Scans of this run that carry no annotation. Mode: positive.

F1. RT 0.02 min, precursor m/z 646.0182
strong (>30%): 644.0087
medium (5-30%): 135.0032 384.8952 394.8453 462.7953 547.7728 548.7131 550.7779 626.0718 646.0228

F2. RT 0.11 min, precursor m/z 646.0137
strong (>30%): 644.0090
medium (5-30%): 390.7518 402.8570 430.0089 435.9405 437.1243 471.8439 513.6770 524.8250 633.8004

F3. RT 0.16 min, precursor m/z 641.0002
strong (>30%): 167.0824 313.9909 389.9938 477.9868 526.4019 527.0042 580.8112 582.0178 602.0216 603.0164

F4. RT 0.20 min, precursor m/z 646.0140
strong (>30%): 644.0057
medium (5-30%): 314.9075 425.8884 441.0735 441.4409 452.0670 464.8061 505.9122 544.7716 644.0950

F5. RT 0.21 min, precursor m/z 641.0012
strong (>30%): 537.9954 602.0234 637.9794
medium (5-30%): 144.0113 191.9524 298.8239 408.8121 540.9874 554.7275 602.0760

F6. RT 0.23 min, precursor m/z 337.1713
strong (>30%): 114.0945 173.1397 198.1126 203.0523
medium (5-30%): 90.9784 104.9936 130.0971 156.1128 216.1227 219.0368

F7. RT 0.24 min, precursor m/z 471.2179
strong (>30%): 96.9232 98.9202 104.9913 112.8941 158.9641 176.0287 176.0668 191.0400 200.0433 233.0514

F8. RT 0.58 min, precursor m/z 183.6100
strong (>30%): 110.0716
medium (5-30%): 83.0613 91.0571 93.0469 95.0490 111.0754 119.0503 156.0796
weak (<5%): 81.0437 136.0756

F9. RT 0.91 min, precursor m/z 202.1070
strong (>30%): 115.0549 118.0657 143.0729 144.0813 146.0597
medium (5-30%): 91.0553 132.0814 142.0656 159.0917 170.0604

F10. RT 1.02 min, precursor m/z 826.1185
strong (>30%): 188.0704 622.0283
medium (5-30%): 189.0734 203.0518 205.0972 623.0304 644.0108

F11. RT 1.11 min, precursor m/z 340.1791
strong (>30%): 110.0727 266.1229 284.1401
medium (5-30%): 112.1177 125.0722 227.1027 249.0987 287.1194 305.1339 323.1474

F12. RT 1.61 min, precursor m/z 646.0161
strong (>30%): 644.0081
medium (5-30%): 102.0570 197.1327 201.0866 313.0157 378.1273 379.1524 383.1927 459.9327 613.1713

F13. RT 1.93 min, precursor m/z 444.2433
strong (>30%): 130.0489 147.0774 173.1293 244.1286
medium (5-30%): 110.0717 124.1105 131.0027 189.0877 201.1194 227.1017

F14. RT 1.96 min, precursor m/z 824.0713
strong (>30%): 203.0529 644.0076
medium (5-30%): 142.9420 158.9133 171.8073 362.2401 372.2361 450.8841 579.7097 645.0168

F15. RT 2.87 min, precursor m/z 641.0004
strong (>30%): 232.8992 355.0872 372.0791 411.1193 488.2025 530.2173 546.8057 582.0165 602.0114 639.2595

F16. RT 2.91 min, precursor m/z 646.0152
strong (>30%): 644.0073
medium (5-30%): 129.1031 134.0602 171.1046 261.1414 302.9860 310.1911 387.8965 502.2034 514.1594

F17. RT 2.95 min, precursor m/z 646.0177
strong (>30%): 644.0108
medium (5-30%): 216.1147 247.9361 248.1334 308.8551 376.7373 505.9346 517.8035 629.0500 644.3843

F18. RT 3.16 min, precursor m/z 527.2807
strong (>30%): 183.1487
medium (5-30%): 112.1156 113.1155 127.0872 203.1016 211.1404 241.0824 283.0890 300.1144 435.6749

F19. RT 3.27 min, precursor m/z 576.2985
strong (>30%): 120.0810 155.0915 217.1175 226.1176 235.1213 314.1674 331.1602 363.1747 428.2106
medium (5-30%): 110.0725

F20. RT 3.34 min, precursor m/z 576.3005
strong (>30%): 110.0718 217.1183 235.1175 259.1323 266.1239 314.1687 331.1616 363.1771 428.2153
medium (5-30%): 155.0927

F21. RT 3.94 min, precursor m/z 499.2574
strong (>30%): 110.0718 217.1180 314.1691 346.1482 363.1756 474.2059 475.2077
medium (5-30%): 183.1506 191.0818 347.1497

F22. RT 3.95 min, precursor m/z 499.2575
strong (>30%): 110.0730 191.0812 217.1180 314.1702 346.1504 363.1760 474.2077
medium (5-30%): 266.1241 446.2114 475.2114

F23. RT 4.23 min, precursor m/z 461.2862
strong (>30%): 110.0728 157.0971 229.1539 263.1379 264.1426 360.1896 361.1936
medium (5-30%): 183.1489 223.1547 251.1479

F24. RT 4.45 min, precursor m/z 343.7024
strong (>30%): 112.0878 127.0869 155.0813 169.1084 186.1351 197.1029 214.1295 217.1334 229.1540
medium (5-30%): 154.0970

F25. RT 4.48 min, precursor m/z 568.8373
strong (>30%): 226.1185 230.1131
medium (5-30%): 129.1033 133.0604 198.1243 213.0866 231.1159 339.2011 468.2434 469.2462

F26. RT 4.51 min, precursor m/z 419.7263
strong (>30%): 155.0818 183.1484 217.1337 230.1126 337.2210
medium (5-30%): 127.0861 213.0868 240.1708 245.1279 252.1333

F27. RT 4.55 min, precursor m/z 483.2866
strong (>30%): 183.1486 215.1389
medium (5-30%): 98.0602 184.1514 195.1126 211.1431 216.1427 230.1123 308.1959 409.2434

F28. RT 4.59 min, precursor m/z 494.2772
strong (>30%): 136.0760 183.1491 215.1391 229.1539 437.7353
medium (5-30%): 230.1568 235.1445 389.2057 434.2341 466.2252

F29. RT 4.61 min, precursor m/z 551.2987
strong (>30%): 155.1176 200.1389 229.1540 326.2066
medium (5-30%): 86.0982 183.1133 215.1391 228.1349 327.2089 437.7365

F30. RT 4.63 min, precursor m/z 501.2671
strong (>30%): 136.0760 169.1331 181.0968 197.1275 215.1383 292.1284
medium (5-30%): 127.0860 155.0813 272.1607 275.1010

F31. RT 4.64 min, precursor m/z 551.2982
strong (>30%): 200.1388 229.1543 326.2057
medium (5-30%): 86.0976 155.1175 183.1125 215.1378 230.1570 327.2088 437.7344

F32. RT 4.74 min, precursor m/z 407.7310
strong (>30%): 114.0920 130.0499 147.0766 169.1334 216.1220 227.1015 227.1745 234.1322 244.1280 255.1692

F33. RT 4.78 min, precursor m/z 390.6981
strong (>30%): 110.0703 116.0713 120.0797 164.0688 197.1054 215.1369 225.0993 243.1314 267.0936 293.1322

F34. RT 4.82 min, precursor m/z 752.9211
strong (>30%): 215.1387 340.1599
medium (5-30%): 173.1283 216.1418 226.1186 316.1859 425.2492 453.2438 638.3495 653.3606

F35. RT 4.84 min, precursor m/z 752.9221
strong (>30%): 215.1385 340.1605
medium (5-30%): 216.1411 226.1181 316.1843 453.2437 454.2457 620.3383 638.3485 653.3604

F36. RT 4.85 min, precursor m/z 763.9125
strong (>30%): 173.1278 215.1391 226.1182 340.1612 663.8529
medium (5-30%): 216.1427 425.2475 453.2454 653.3613 664.3532

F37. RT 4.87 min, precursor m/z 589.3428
strong (>30%): 215.1391
medium (5-30%): 114.0922 199.0746 201.0977 212.1260 216.1388 227.1736 229.1530 234.1342 255.1686

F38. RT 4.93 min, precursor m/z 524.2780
strong (>30%): 171.1492 199.1438 217.1328 245.1162 376.6819 425.2079 425.7092 508.2407
medium (5-30%): 120.0813 342.1791

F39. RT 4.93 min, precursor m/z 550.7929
strong (>30%): 136.0756 183.1492 230.1133 337.2225
medium (5-30%): 155.0815 213.0870 217.1333 235.1441 245.1276 365.2167

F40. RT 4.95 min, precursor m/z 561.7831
strong (>30%): 136.0768 217.1326 230.1120 235.1430
medium (5-30%): 120.0804 218.1348 245.1286 263.1358 337.2215 527.2925

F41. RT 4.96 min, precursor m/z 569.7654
strong (>30%): 195.1111 226.1167 229.1536 441.2163 441.7131 473.2739 525.2580 525.7582 561.2498 561.7518

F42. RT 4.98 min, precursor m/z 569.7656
strong (>30%): 183.1452 197.1288 209.1314 211.1449 226.1165 229.1543 230.1125 263.1358 394.1891 525.2571

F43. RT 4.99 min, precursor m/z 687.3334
strong (>30%): 169.1347 197.1278 213.1234 229.1542 312.1901
medium (5-30%): 110.0721 255.1693 263.1352 352.2220 685.3660

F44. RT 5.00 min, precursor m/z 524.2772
strong (>30%): 144.0829 169.1338 171.1495 183.1485 197.1287 213.1584 215.1374 217.1326 225.1950 480.2570

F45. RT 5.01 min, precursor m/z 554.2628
strong (>30%): 155.0820 183.1487 217.1349 231.0956 235.1451 252.1332 263.1385 337.2223 370.1372 554.2587

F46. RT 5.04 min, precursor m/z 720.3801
strong (>30%): 360.1906
medium (5-30%): 114.0898 213.1570 217.1341 229.1539 230.1157 244.1288 263.1371 264.1376 361.1923

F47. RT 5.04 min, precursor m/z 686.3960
strong (>30%): 116.0728 169.1332 183.1479 197.1281 213.1254 215.1383 227.1719 255.1711 310.2078 312.1894

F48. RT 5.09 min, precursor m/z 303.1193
strong (>30%): 187.1211 301.1895
medium (5-30%): 91.0566 103.0758 112.1154 134.0879 174.1200 240.0101 240.1019 297.7631

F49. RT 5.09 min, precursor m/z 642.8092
strong (>30%): 199.1064 211.1423 217.1325 230.1121 277.1530 342.1809 344.1785 583.3212
medium (5-30%): 183.1492 326.2068

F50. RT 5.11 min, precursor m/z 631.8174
strong (>30%): 213.1228 230.1130 337.2191
medium (5-30%): 155.0820 183.1511 217.1323 229.1563 231.1153 245.1284 365.2214

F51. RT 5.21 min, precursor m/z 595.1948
strong (>30%): 199.0754
medium (5-30%): 171.0439 181.0652 200.0785

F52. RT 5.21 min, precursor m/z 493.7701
strong (>30%): 116.0714 136.0754 155.0819 183.1477 217.1328 229.1539 235.1424 245.1270 337.2206
medium (5-30%): 240.1708

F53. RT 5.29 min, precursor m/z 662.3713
strong (>30%): 245.1141
medium (5-30%): 197.1294 199.1081 246.1164 298.1753 342.1827 369.2478 397.2426 496.3114 583.3269

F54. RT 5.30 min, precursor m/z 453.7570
strong (>30%): 138.1276 188.1442 230.1132 285.1948
medium (5-30%): 133.0616 155.0812 183.1482 213.0862 286.1973 313.1904

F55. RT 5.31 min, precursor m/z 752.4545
strong (>30%): 230.1131 283.2006 311.1957 424.2794 523.3463
medium (5-30%): 154.1588 312.1989 329.1786 425.2826 524.3483

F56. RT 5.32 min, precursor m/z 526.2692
strong (>30%): 136.0760 155.0814 217.1339 229.1554 230.1560 245.1288 277.1533 305.1490 399.2032
medium (5-30%): 361.1744

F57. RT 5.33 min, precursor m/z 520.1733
strong (>30%): 171.0436 199.0756
medium (5-30%): 172.0470 181.0648 200.0798 256.0956 283.1062 300.0675
weak (<5%): 229.1511

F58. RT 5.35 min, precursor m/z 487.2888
strong (>30%): 120.0801 132.0820 188.1432 215.1392 226.1148 227.1408 229.1338 245.1645 273.1577 374.2026

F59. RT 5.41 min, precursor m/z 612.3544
strong (>30%): 199.0768 199.1057 199.1447 217.1321 227.1012 245.1234 342.1763 344.1821 583.3195
medium (5-30%): 455.2612

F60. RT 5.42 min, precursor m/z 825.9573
strong (>30%): 227.1020 230.1122 344.1807 583.3232
medium (5-30%): 199.1068 229.1180 296.1955 331.1614 584.3261 725.4139

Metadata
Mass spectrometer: maxis
Preparation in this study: Untargeted reversed-phase C18 HRLC-MS/MS on a Bruker maxis instrument.
Sample: medium: RPMI; run type: medium control
Dataset: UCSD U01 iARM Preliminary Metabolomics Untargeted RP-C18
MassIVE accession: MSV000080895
